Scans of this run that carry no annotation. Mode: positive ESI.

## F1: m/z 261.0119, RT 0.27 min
79.0208,3
80.9501,100
82.9459,35
104.9960,5
111.0787,3
123.0462,3
130.0547,5
173.0228,5
173.0565,4
185.0726,2
188.9997,3
200.0602,3
201.9540,2
203.0537,18
242.0078,3

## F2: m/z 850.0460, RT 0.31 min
135.0066,3
173.9669,3
203.0536,8
216.9590,3
227.9221,4
228.9086,3
232.9239,4
233.9013,2
234.9640,3
236.9651,2
238.9887,3
245.9340,5
248.9132,4
292.9308,3
319.9327,8
337.9430,5
359.9508,2
409.9326,3
431.9384,3
474.9313,2
522.7173,3
543.9567,3
547.9724,2
596.0080,3
668.5953,3
675.9760,5
693.9913,4
695.9921,4
752.8183,2
761.7817,3
780.4935,3
807.8245,3
808.0002,100
809.0085,23
810.0272,3
850.0474,15

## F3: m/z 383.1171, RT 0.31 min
193.9959,12
203.0515,100
203.1758,11
203.8663,12
204.0540,15
221.0535,5
221.9980,21
227.8495,13
242.8750,16
246.9905,9
255.0389,15
264.9320,15
268.9596,12
292.0681,10
295.0050,13
300.8490,17
307.1395,8
313.1986,9
316.1270,18
323.1410,7
325.1416,15
326.0327,9
354.9901,17
358.2113,17
367.0275,18
367.8683,11
372.9338,11
376.2335,21
381.1841,6
381.2202,20

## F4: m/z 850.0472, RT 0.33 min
137.9945,2
164.9577,3
171.0112,3
175.9983,2
185.9515,2
196.8627,2
209.9436,2
210.9223,2
227.9285,8
228.9115,3
232.9199,2
243.9411,7
245.9398,7
246.9208,9
247.9319,4
256.9631,3
259.9518,2
277.9631,2
299.9272,2
429.9559,3
431.9568,3
439.9975,4
462.0111,2
471.9770,4
523.0320,3
523.9367,2
574.3356,2
635.9700,2
675.9785,7
676.2647,3
683.8928,2
720.7536,3
808.0038,100
809.0010,20
810.0098,4
850.0425,15

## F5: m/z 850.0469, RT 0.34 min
101.9936,3
188.9321,3
189.9416,3
195.9995,4
198.0987,4
203.0642,4
220.9567,3
227.9252,4
230.9227,4
233.0713,3
237.7946,3
245.0030,3
249.9233,3
251.9668,5
275.9297,3
299.9231,4
317.9369,6
320.9201,6
340.9252,3
385.0026,3
391.9321,4
420.9131,3
471.9710,5
523.9617,4
563.9622,5
579.8865,4
596.7371,3
674.6195,4
675.9852,14
676.9866,3
695.9659,4
807.9988,100
808.6093,3
809.0132,14
810.0206,5
850.0521,15

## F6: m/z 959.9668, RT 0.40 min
115.0356,15
175.9833,12
235.9743,15
247.9301,16
270.9076,14
317.9379,20
338.1057,16
339.9354,27
350.9583,12
365.8638,9
390.6594,15
396.7589,14
407.1319,10
465.0054,5
466.7802,9
471.7672,15
531.2975,22
555.8311,14
583.6822,15
592.8520,13
605.8804,8
620.7561,10
622.0366,10
647.7863,8
672.5200,13
677.9739,10
686.1533,13
766.9828,11
783.6923,7
789.9763,10
821.9818,15
829.9622,9
868.5985,5
900.7925,8
922.0039,9
957.9941,100

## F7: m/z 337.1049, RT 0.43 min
82.0291,10
84.9605,10
85.1055,23
121.0998,17
177.9915,10
178.9409,14
181.9507,9
193.0133,6
202.0220,12
203.9348,12
208.9595,14
212.9794,15
218.8629,5
221.9247,17
235.9048,17
262.9538,9
286.8957,13
288.9376,11
290.9909,9
292.9782,10
295.0107,6
299.9279,11
308.8954,16
309.1180,16
311.8575,17
312.1956,13
315.1591,18
324.0496,10
337.1028,100

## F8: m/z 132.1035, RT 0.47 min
84.9617,31
85.9643,6
86.0983,100
87.0940,4
90.0218,6
90.9461,3
107.9525,3
112.9137,5
113.9421,6
113.9637,9
114.9875,3
128.9275,3
132.1042,73

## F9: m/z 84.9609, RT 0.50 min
84.0815,5
84.9607,100

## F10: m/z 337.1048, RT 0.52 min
114.9134,10
132.1010,12
149.0210,10
164.9495,10
168.9468,10
177.0035,10
181.0868,7
219.0085,9
235.8732,9
242.8254,9
244.9564,8
249.9611,4
251.1008,5
252.8916,11
259.2377,5
264.9663,5
269.8701,6
276.0082,14
276.9813,9
277.9868,8
279.1274,14
280.9335,9
282.9218,12
309.0581,8
311.0470,3
318.2079,8
337.1056,100

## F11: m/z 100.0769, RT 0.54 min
79.0190,11
100.0776,100

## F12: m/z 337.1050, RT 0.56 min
84.9606,22
95.0846,9
115.0384,22
134.9788,8
136.0736,10
140.9205,20
143.8822,7
176.0618,5
182.9300,12
191.8869,11
208.9993,10
235.8384,13
242.9401,29
244.9453,11
263.0044,15
291.1109,20
292.8802,17
294.9572,14
300.0088,14
303.0745,21
308.0083,12
310.8226,5
314.9243,14
315.9369,20
335.2110,10
337.1063,100

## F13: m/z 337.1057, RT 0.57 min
112.9013,7
165.0571,8
166.9483,7
179.0638,9
205.9261,6
213.8715,9
220.8823,13
228.9361,6
236.9048,6
236.9789,8
240.0242,7
262.9490,3
263.2094,8
263.8993,7
267.0508,15
268.0778,6
269.9062,11
283.7656,9
293.9904,13
301.9184,14
308.9314,5
311.8222,4
337.1055,100

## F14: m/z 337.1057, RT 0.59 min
112.9920,4
116.9855,11
123.0857,12
153.0951,15
160.9196,4
164.9865,18
169.9941,8
171.0803,9
174.9929,7
179.0873,5
179.8752,10
202.8706,7
203.0265,7
216.8542,11
234.8862,7
239.9492,13
244.9485,11
250.0355,6
261.9926,9
262.9973,6
281.0027,7
283.9742,12
286.8936,16
307.1853,9
308.1409,12
310.8611,13
323.0168,7
331.2104,11
337.1035,100

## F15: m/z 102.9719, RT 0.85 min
81.0167,11
84.9602,100
85.0285,11
86.0295,12
88.0237,13
97.0303,10
102.9712,26

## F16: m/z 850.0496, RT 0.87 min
175.9868,4
180.9809,4
210.9214,5
221.9497,4
226.9215,4
227.9291,7
228.9063,4
233.0847,4
245.9399,3
246.9221,3
247.9305,5
248.9209,3
256.9638,4
277.9235,3
278.9860,4
299.9260,4
342.9101,4
351.7716,4
379.8553,3
401.6825,4
447.7723,3
473.9366,4
480.9751,3
493.7820,4
523.9701,4
548.4529,3
564.9603,4
608.8464,4
657.9815,3
675.9820,6
695.9719,5
711.7271,4
753.4313,3
807.9992,100
808.9980,12
850.0437,10

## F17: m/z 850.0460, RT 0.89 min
154.9967,5
167.9435,8
189.9479,5
210.9262,4
221.9555,4
226.9306,5
236.9565,5
245.9386,7
246.9211,9
248.9185,9
254.9704,5
257.9704,11
258.9830,4
271.0052,7
286.9318,8
297.9330,5
299.9277,11
299.9538,7
307.0024,5
328.9726,4
330.8821,5
339.9432,6
340.0100,7
426.7850,4
481.9658,4
501.0019,5
563.2469,6
596.6514,4
675.9752,5
689.5050,4
760.3240,5
808.0029,100
809.0021,31
809.8040,5
810.0038,7
850.0486,10

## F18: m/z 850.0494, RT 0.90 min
113.0194,3
153.9886,3
165.9478,4
175.0298,4
178.9946,3
215.9261,4
227.9267,18
228.9687,3
236.9626,10
237.9437,5
238.9612,3
248.9167,7
258.9604,3
293.1785,4
299.9236,8
319.9363,5
330.9638,4
339.8195,3
340.9291,3
426.8673,4
449.9622,3
523.9677,6
536.8051,4
540.8183,6
574.9861,4
639.5220,4
641.3369,3
645.6823,3
655.9917,6
675.9744,7
698.1855,3
704.2342,3
779.0385,4
808.0024,100
809.0143,15
850.0472,14

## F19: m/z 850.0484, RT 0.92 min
106.9686,5
149.9538,4
152.9854,4
157.9888,4
207.9170,4
209.9462,4
212.9155,12
225.1068,5
227.9273,13
234.9616,4
243.9391,5
245.9381,10
248.9146,13
291.0798,5
305.9661,5
317.9258,4
319.9274,7
333.0020,5
359.9359,10
411.9476,5
413.9393,4
421.9438,5
434.0377,5
538.2865,5
637.9620,5
653.2405,6
673.7779,4
675.9830,6
765.9660,5
805.9609,6
806.4572,4
807.9965,100
809.0064,6
810.0035,4
837.8748,4
850.0374,13

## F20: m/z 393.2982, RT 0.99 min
142.9428,19
164.0608,16
173.0137,8
173.9081,5
201.9976,13
203.0281,16
204.8584,11
213.0209,14
220.0247,17
242.8441,9
244.9579,12
308.1108,7
310.8928,11
322.9385,15
325.1433,12
346.8753,13
347.9806,12
355.9964,14
357.3834,18
370.2151,17
376.0840,17
388.2797,7
393.3032,100

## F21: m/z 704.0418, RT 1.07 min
207.9859,7
313.8983,8
325.9904,9
337.1234,7
368.8327,6
391.3846,9
400.9476,6
424.1945,8
425.8874,11
428.4006,12
438.8494,10
443.0201,5
460.7476,7
465.9762,7
468.9225,11
522.6972,8
523.8220,8
532.4146,9
538.8139,6
546.4717,7
552.7186,4
555.4897,8
579.9673,5
602.0003,3
622.0242,5
642.6415,7
644.0117,100
644.9446,3
645.0028,27
682.7020,6

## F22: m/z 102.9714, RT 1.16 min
84.9604,100
88.0253,18
97.0279,8
100.0335,9
102.9725,17

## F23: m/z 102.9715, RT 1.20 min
79.0184,18
84.9619,100
88.0247,10
97.0294,23
102.9717,12

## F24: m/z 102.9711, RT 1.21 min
84.9618,100
88.0241,36

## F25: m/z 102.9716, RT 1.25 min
84.0472,8
84.9616,100
85.0691,6
93.9548,6
102.9690,4

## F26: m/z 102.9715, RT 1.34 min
79.0196,16
84.0846,9
84.9605,100
88.0232,5
97.0281,6

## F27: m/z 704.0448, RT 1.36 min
83.0237,6
84.0824,7
139.0071,5
265.8953,6
302.8624,11
374.0845,5
386.9472,5
389.7716,6
393.4506,5
427.9637,5
435.8528,7
451.8958,7
455.2922,4
493.3461,9
524.3619,11
526.5650,7
526.8151,12
556.7343,4
579.9908,5
580.9859,6
622.0448,8
623.0079,9
633.9587,4
644.0077,100
645.0095,11
645.2690,3
646.0228,5

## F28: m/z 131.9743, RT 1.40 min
75.0117,13
75.1004,5
84.9605,100
86.0982,7
96.9397,8
111.0227,12
122.0188,14
126.0095,14

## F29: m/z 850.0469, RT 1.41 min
155.9786,5
183.9556,5
224.9566,4
226.0151,5
229.9246,4
230.9280,4
247.9316,6
248.9173,5
292.7900,5
297.9334,10
317.9424,14
319.9290,9
329.3413,5
359.9460,4
370.7526,7
388.9816,4
440.9388,6
446.8065,6
456.0065,5
461.9912,4
471.9536,6
523.9579,5
541.8089,4
582.0140,4
607.7679,4
664.8745,4
675.9852,12
676.0441,6
695.2796,9
735.3809,6
756.1444,4
808.0017,100
808.9531,4
809.0045,50
812.7488,5
850.0373,15

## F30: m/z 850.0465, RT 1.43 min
131.9581,5
153.9874,5
165.9437,7
167.0332,5
175.9919,5
176.9701,5
193.9949,6
227.0286,6
227.8971,5
227.9257,31
245.9314,9
247.9349,4
266.0078,4
340.9502,6
359.9055,4
388.9886,6
409.9477,4
461.9844,4
472.7918,6
497.7587,5
500.9892,5
544.9639,6
563.9500,5
583.9859,5
588.8318,6
604.6473,4
651.2663,7
661.3298,4
678.2902,4
695.0107,4
744.7690,4
745.4894,5
807.9075,5
808.0040,100
809.0068,8
810.0025,5

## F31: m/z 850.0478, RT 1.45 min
83.0212,7
164.9598,6
175.9920,11
212.9109,5
225.9463,6
227.9341,6
228.9129,13
233.0757,8
319.9310,11
334.9982,7
339.9351,6
368.0062,5
391.9413,5
409.2623,8
411.9432,12
447.1467,6
452.9462,6
454.9606,6
465.8578,6
475.6767,6
477.9869,6
508.2752,4
516.7055,5
542.8855,4
543.9579,5
563.9717,5
576.5942,5
622.0336,6
642.1735,5
644.0226,6
675.0864,5
689.0658,5
693.9989,6
808.0027,100
809.0201,18
809.9940,5

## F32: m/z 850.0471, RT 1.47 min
225.9271,10
236.8951,5
245.9334,5
246.9232,4
248.9255,5
254.9688,5
288.8264,6
299.9236,5
309.9741,8
320.9156,4
359.9428,12
392.8307,5
451.9303,6
469.7018,6
526.2292,7
546.8999,5
566.2836,7
601.5771,4
612.7157,4
630.2007,7
630.6923,5
631.7775,5
636.9651,5
658.6585,5
661.6695,6
663.8879,5
675.9825,10
681.6425,5
737.8799,7
748.4396,7
765.1313,5
807.9919,100
808.9002,5
809.0110,22
809.0679,5
850.0499,18

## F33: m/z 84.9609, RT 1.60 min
84.9615,100
85.4202,3

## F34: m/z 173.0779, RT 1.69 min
84.9613,100
86.9470,11
90.9037,10
101.9376,9
102.9486,9
102.9728,9
109.9578,15
111.0441,13
113.9395,5
120.9854,15
125.9872,45
126.9384,12
131.9333,12
143.9994,10
144.9447,7
144.9681,12
146.0301,7
146.9496,17
146.9979,15
149.9444,11
150.0137,10
153.9499,15
154.9640,21
162.0136,14
165.0079,5

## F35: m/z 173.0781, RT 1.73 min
84.9608,100
86.9625,8
98.0693,5
108.9250,4
109.1012,5
109.9615,6
110.0072,6
113.9379,7
115.0352,11
118.0702,6
125.9672,14
125.9882,18
128.9825,9
131.0529,6
131.9272,12
133.9304,13
136.9351,7
137.9779,7
138.0465,6
139.0778,6
142.9683,5
143.9699,5
143.9976,15
149.0934,5
149.9371,4
150.0164,5
153.9483,7
154.9301,5
154.9580,5
155.0036,5
155.0800,4
160.0909,7
162.0077,10
167.0228,5
169.0178,4

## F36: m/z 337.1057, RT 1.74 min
90.9493,12
115.9581,12
157.0168,11
195.0147,13
219.0263,15
239.0213,12
244.9580,6
245.0109,13
247.0511,7
248.9967,12
252.9106,11
258.8603,13
261.0394,10
268.1847,7
268.2313,17
295.1956,14
317.8395,7
324.7575,8
331.1839,10
337.1086,100

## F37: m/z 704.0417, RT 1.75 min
86.1031,6
210.9357,6
214.9664,5
244.9696,4
299.9269,3
320.8142,6
346.9192,4
371.9787,4
382.8075,6
393.3718,7
404.8593,4
410.8152,6
434.7905,7
438.8681,4
449.1200,8
454.8517,7
473.0859,4
481.7938,7
518.7363,7
520.0531,8
534.3658,5
535.1426,8
580.0077,4
585.3121,6
618.8467,7
627.2366,5
630.0538,2
643.9233,8
644.0123,100
645.0215,30
651.7339,7
664.0595,3
678.7705,2
682.6522,4
685.9775,7

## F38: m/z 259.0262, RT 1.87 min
84.9608,34
103.0747,21
104.0973,9
115.9591,12
117.0903,20
131.0026,41
149.0104,15
157.9663,20
166.0892,6
166.9765,26
167.2137,5
172.9511,16
172.9843,8
174.1583,17
184.9933,25
194.9613,22
198.9037,11
202.0001,16
202.9453,14
205.0390,6
212.8911,9
216.0112,14
222.9235,12
223.0486,100
224.0513,16
230.9453,8
239.0498,13
239.2133,15
251.1139,15
257.2334,17
257.2630,27

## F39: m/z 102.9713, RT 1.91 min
84.9607,100
85.0281,5
86.0634,5
88.0229,9
102.9713,8

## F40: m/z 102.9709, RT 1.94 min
84.9606,100
85.0694,5
88.0229,19
97.0280,8
102.9721,7

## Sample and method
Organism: Mus musculus
Mass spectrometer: maXis 4G
Dose: 10x dilution
Material: portal vein blood plasma
Extract: methanol
Setting: specific-pathogen-free
Study: GF vs SPF murine portal peripheral blood
Tags: blood, mouse, bile acids, portal, peripheral, SPF
